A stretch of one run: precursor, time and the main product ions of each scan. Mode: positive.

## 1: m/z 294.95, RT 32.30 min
53.9475 | 25,
59.0508 | 31,
74.9394 | 32,
128.9541 | 31,
157.0510 | 39,
184.0201 | 204,
193.8193 | 42,
203.0906 | 38,
225.0430 | 56,
240.0831 | 151,
250.9887 | 203,
269.0368 | 48,
284.0799 | 46,
294.9530 | 999

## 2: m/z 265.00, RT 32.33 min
219.1751 | 31,
223.9774 | 449,
241.9883 | 999,
256.0036 | 295

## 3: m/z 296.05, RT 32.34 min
79.9306 | 34,
84.0238 | 35,
85.1099 | 31,
88.0766 | 150,
128.9540 | 49,
140.8638 | 38,
184.0200 | 999,
210.7713 | 45,
212.8948 | 53,
240.0827 | 564,
241.9852 | 46,
250.9888 | 432,
269.0355 | 216

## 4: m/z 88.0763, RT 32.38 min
70.0662 | 223,
72.0455 | 69,
72.0818 | 179,
88.0767 | 999

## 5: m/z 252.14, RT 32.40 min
98.9850 | 71,
104.1079 | 133,
223.9777 | 441,
224.9810 | 43,
241.9884 | 999,
242.9918 | 108

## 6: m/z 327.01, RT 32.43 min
98.9850 | 999,
174.9928 | 551,
251.0012 | 251,
327.0087 | 37

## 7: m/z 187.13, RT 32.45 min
83.0866 | 89,
88.0225 | 693,
104.9930 | 35,
130.9384 | 21,
142.0690 | 54,
163.0187 | 431,
164.0224 | 99,
181.0294 | 428,
182.0322 | 69,
187.1271 | 999

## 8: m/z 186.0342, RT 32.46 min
88.0225 | 190,
139.0190 | 47,
163.0188 | 994,
164.0221 | 31,
181.0294 | 999,
186.0350 | 36

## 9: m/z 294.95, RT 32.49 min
57.9561 | 39,
62.0896 | 48,
92.9940 | 43,
105.0693 | 48,
116.8848 | 43,
157.0505 | 96,
184.0202 | 354,
203.0910 | 50,
221.7517 | 53,
225.0433 | 108,
240.0834 | 216,
250.9888 | 97,
294.9530 | 999

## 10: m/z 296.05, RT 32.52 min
88.0768 | 189,
128.9539 | 46,
184.0198 | 999,
212.8789 | 38,
240.0827 | 507,
250.9888 | 395,
269.0356 | 194,
278.9151 | 60

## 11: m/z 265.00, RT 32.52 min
223.9777 | 465,
241.9638 | 43,
241.9884 | 999,
256.0040 | 347

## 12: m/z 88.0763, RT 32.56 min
70.0662 | 239,
72.0454 | 70,
72.0818 | 174,
88.0766 | 999

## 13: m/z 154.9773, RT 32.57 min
58.0663 | 80,
59.0740 | 72,
69.9620 | 55,
131.9619 | 785,
149.9725 | 999,
154.9780 | 91

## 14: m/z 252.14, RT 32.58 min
98.9849 | 69,
104.1077 | 132,
223.9776 | 438,
224.9804 | 38,
241.9883 | 999,
242.9908 | 85

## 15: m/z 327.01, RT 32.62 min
98.9850 | 999,
174.9929 | 559,
251.0012 | 244,
327.0085 | 36

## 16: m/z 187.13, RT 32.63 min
83.0865 | 79,
88.0225 | 784,
104.9931 | 78,
105.0488 | 49,
130.9393 | 40,
142.0691 | 54,
163.0188 | 496,
164.0223 | 85,
181.0294 | 496,
182.0327 | 87,
187.1270 | 999

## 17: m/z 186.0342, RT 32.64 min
83.0865 | 31,
88.0225 | 164,
121.0084 | 37,
163.0188 | 999,
181.0293 | 986,
186.0349 | 49

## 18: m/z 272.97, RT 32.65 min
74.9622 | 43,
122.0931 | 54,
272.9708 | 999

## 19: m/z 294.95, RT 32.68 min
94.1028 | 40,
108.9722 | 47,
157.0503 | 48,
184.0199 | 337,
225.0430 | 52,
240.0825 | 153,
250.9888 | 220,
269.0371 | 59,
294.9531 | 999

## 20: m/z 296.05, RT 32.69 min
64.0904 | 34,
88.0766 | 199,
128.9546 | 38,
184.0201 | 999,
212.8901 | 42,
225.0453 | 44,
240.0827 | 560,
250.9883 | 391,
269.0357 | 179

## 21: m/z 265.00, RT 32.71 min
223.9779 | 374,
241.9637 | 35,
241.9884 | 999,
256.0041 | 336

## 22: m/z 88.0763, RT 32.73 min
70.0662 | 237,
72.0455 | 70,
72.0819 | 181,
88.0767 | 999

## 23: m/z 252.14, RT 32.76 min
59.0503 | 41,
98.9851 | 76,
104.1079 | 122,
223.9777 | 416,
224.9810 | 40,
241.9884 | 999,
242.9904 | 94

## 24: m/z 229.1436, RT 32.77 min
55.0554 | 454,
71.0503 | 89,
83.0866 | 999,
88.0766 | 59,
101.0607 | 363,
101.0972 | 72,
111.0451 | 550,
116.9579 | 42,
128.9543 | 94,
129.0554 | 605,
147.0662 | 466,
162.9928 | 40,
211.1334 | 96,
229.1409 | 64

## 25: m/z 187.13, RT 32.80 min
83.0864 | 107,
88.0225 | 704,
104.9930 | 41,
105.0490 | 25,
142.0693 | 46,
163.0189 | 481,
164.0221 | 100,
181.0294 | 469,
182.0330 | 81,
187.1271 | 999

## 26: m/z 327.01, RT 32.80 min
98.9851 | 999,
174.9929 | 539,
251.0010 | 236,
327.0103 | 37

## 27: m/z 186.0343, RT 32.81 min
88.0225 | 172,
121.0086 | 36,
139.0188 | 33,
163.0188 | 999,
181.0294 | 988,
186.0351 | 41

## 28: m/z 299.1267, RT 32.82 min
130.9392 | 376,
153.0143 | 60,
187.0019 | 999,
243.0643 | 161

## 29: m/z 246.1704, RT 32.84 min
55.0554 | 95,
83.0865 | 502,
111.0448 | 288,
129.0553 | 676,
141.0919 | 57,
147.0659 | 484,
211.1338 | 653,
229.1441 | 999,
238.9795 | 58

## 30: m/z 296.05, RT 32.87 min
56.0759 | 34,
88.0768 | 246,
101.9562 | 39,
128.9541 | 51,
179.1029 | 42,
184.0201 | 999,
212.8907 | 42,
240.0827 | 557,
250.9881 | 415,
269.0359 | 334,
278.9166 | 83

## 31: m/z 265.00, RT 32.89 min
223.9776 | 414,
241.9882 | 999,
256.0043 | 356

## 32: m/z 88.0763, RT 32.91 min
70.0662 | 239,
72.0455 | 71,
72.0819 | 185,
88.0767 | 999

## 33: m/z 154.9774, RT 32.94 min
58.0662 | 62,
59.0741 | 66,
69.9620 | 41,
109.1020 | 43,
131.9620 | 637,
149.9726 | 999,
154.9780 | 65

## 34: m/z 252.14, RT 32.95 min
98.9850 | 80,
104.1078 | 112,
223.9777 | 469,
224.9799 | 39,
241.9884 | 999,
242.9909 | 102

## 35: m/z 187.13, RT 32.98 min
83.0865 | 92,
88.0225 | 751,
104.9930 | 46,
142.0693 | 49,
163.0189 | 482,
164.0219 | 77,
181.0295 | 393,
182.0325 | 75,
187.1270 | 999

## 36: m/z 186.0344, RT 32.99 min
88.0225 | 155,
139.0185 | 37,
163.0188 | 999,
181.0294 | 907,
186.0351 | 34

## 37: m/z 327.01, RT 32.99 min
98.9851 | 999,
174.9931 | 602,
251.0009 | 235,
327.0103 | 31

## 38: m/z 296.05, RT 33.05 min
88.0766 | 146,
119.9081 | 34,
184.0200 | 999,
187.1593 | 35,
223.9796 | 40,
225.0452 | 52,
234.9182 | 37,
240.0828 | 508,
250.9890 | 335,
269.0366 | 193,
278.9167 | 60

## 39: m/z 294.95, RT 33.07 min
66.9932 | 41,
157.0497 | 86,
184.0202 | 316,
203.0915 | 58,
225.0434 | 103,
240.0829 | 107,
250.9880 | 358,
269.0349 | 100,
294.9532 | 999

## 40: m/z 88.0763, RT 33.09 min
70.0662 | 250,
72.0455 | 78,
72.0819 | 178,
88.0767 | 999

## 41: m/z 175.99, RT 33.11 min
88.0227 | 210,
98.9854 | 61,
112.1114 | 43,
116.9729 | 570,
130.0325 | 96,
131.9958 | 320,
134.9975 | 48,
146.8689 | 57,
149.0240 | 795,
152.9699 | 261,
157.9755 | 284,
175.9863 | 999

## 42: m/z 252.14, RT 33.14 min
59.0502 | 38,
98.9851 | 83,
104.1079 | 143,
223.9778 | 368,
224.9789 | 42,
241.9885 | 999,
242.9911 | 85

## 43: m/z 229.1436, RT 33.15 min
53.9482 | 36,
55.0554 | 396,
69.8888 | 36,
70.8800 | 36,
71.0502 | 90,
83.0865 | 999,
101.0607 | 394,
111.0448 | 508,
128.9541 | 100,
129.0552 | 742,
141.0913 | 58,
147.0659 | 436,
211.1337 | 260,
213.1806 | 45,
229.1426 | 58

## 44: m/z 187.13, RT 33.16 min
83.0864 | 88,
88.0225 | 767,
104.9932 | 52,
142.0693 | 41,
163.0189 | 479,
164.0223 | 98,
181.0295 | 465,
182.0323 | 73,
187.1272 | 999

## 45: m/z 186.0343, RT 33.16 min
88.0226 | 177,
139.0188 | 33,
163.0189 | 999,
181.0295 | 972,
186.0353 | 38

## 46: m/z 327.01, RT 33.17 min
98.9851 | 999,
174.9931 | 539,
251.0014 | 207,
327.0084 | 35

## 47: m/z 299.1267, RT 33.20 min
57.0711 | 47,
130.9393 | 387,
153.0143 | 87,
187.0019 | 999,
243.0645 | 193

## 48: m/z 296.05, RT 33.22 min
67.9741 | 36,
82.9973 | 34,
88.0766 | 192,
96.0134 | 32,
184.0199 | 999,
240.0827 | 513,
241.9892 | 42,
250.9879 | 344,
269.0353 | 201

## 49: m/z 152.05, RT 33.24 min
58.0663 | 125,
59.0741 | 156,
62.9829 | 7,
89.0606 | 25,
134.0612 | 7,
152.0479 | 999

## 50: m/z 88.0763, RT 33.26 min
70.0662 | 236,
72.0454 | 66,
72.0818 | 171,
88.0767 | 999

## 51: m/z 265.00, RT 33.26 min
223.9780 | 456,
241.9886 | 999,
256.0043 | 336

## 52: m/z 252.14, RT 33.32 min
59.0502 | 34,
98.9849 | 76,
104.1078 | 136,
223.9775 | 418,
224.9798 | 41,
241.9883 | 999,
242.9912 | 104

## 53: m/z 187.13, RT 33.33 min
83.0865 | 83,
88.0225 | 688,
104.9932 | 44,
105.0488 | 46,
139.0186 | 43,
142.0687 | 54,
163.0186 | 450,
164.0219 | 94,
181.0293 | 421,
182.0324 | 73,
187.1270 | 999

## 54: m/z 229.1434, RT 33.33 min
55.0554 | 359,
58.9332 | 35,
64.9126 | 31,
71.0503 | 60,
83.0865 | 999,
88.0765 | 48,
101.0606 | 358,
101.0972 | 60,
111.0448 | 496,
128.9546 | 55,
129.0553 | 617,
147.0657 | 475,
211.1325 | 58,
224.2591 | 42,
229.1410 | 57

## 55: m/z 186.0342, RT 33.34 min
88.0225 | 162,
121.0084 | 35,
139.0182 | 40,
163.0187 | 999,
164.0224 | 33,
181.0293 | 958,
186.0350 | 32

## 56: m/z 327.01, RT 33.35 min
98.9850 | 999,
174.9927 | 568,
251.0008 | 204,
327.0083 | 33

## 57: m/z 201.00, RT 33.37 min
114.0559 | 68,
118.9680 | 185,
129.0552 | 62,
133.9913 | 128,
159.9708 | 291,
177.9812 | 999

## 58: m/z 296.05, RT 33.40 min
88.0767 | 200,
184.0197 | 999,
225.0432 | 71,
240.0829 | 487,
241.9884 | 42,
250.9882 | 410,
269.0352 | 205,
287.0227 | 46

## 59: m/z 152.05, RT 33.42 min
58.0663 | 121,
59.0502 | 6,
59.0741 | 158,
89.0605 | 11,
93.0705 | 7,
107.0860 | 8,
152.0479 | 999

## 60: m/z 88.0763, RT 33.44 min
70.0662 | 247,
72.0455 | 65,
72.0818 | 163,
88.0766 | 999

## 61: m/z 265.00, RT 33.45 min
166.0656 | 30,
223.9777 | 380,
241.9883 | 999,
256.0046 | 319

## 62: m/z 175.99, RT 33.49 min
56.0313 | 53,
88.0226 | 241,
98.9763 | 74,
116.9726 | 932,
131.9964 | 393,
134.9972 | 111,
148.9624 | 98,
149.0239 | 999,
151.9865 | 92,
152.9703 | 360,
157.9753 | 491

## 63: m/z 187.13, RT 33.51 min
83.0866 | 96,
88.0225 | 722,
104.9930 | 47,
130.9387 | 25,
142.0695 | 47,
163.0187 | 422,
164.0219 | 55,
181.0293 | 471,
182.0326 | 62,
187.1270 | 999

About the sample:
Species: Avena barbata
MS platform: Q Exactive
Preparation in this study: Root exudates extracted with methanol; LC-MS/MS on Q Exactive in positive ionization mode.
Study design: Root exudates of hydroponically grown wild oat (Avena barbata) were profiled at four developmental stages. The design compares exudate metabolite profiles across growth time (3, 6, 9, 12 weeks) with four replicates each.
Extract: methanol
Setting: hydroponic culture
Method: positive mode, MS/MS, Q Exactive
Time: 6 weeks
Material: root exudate
Study: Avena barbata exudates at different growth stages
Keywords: Plant exudates, LCMS, Avena
Accession: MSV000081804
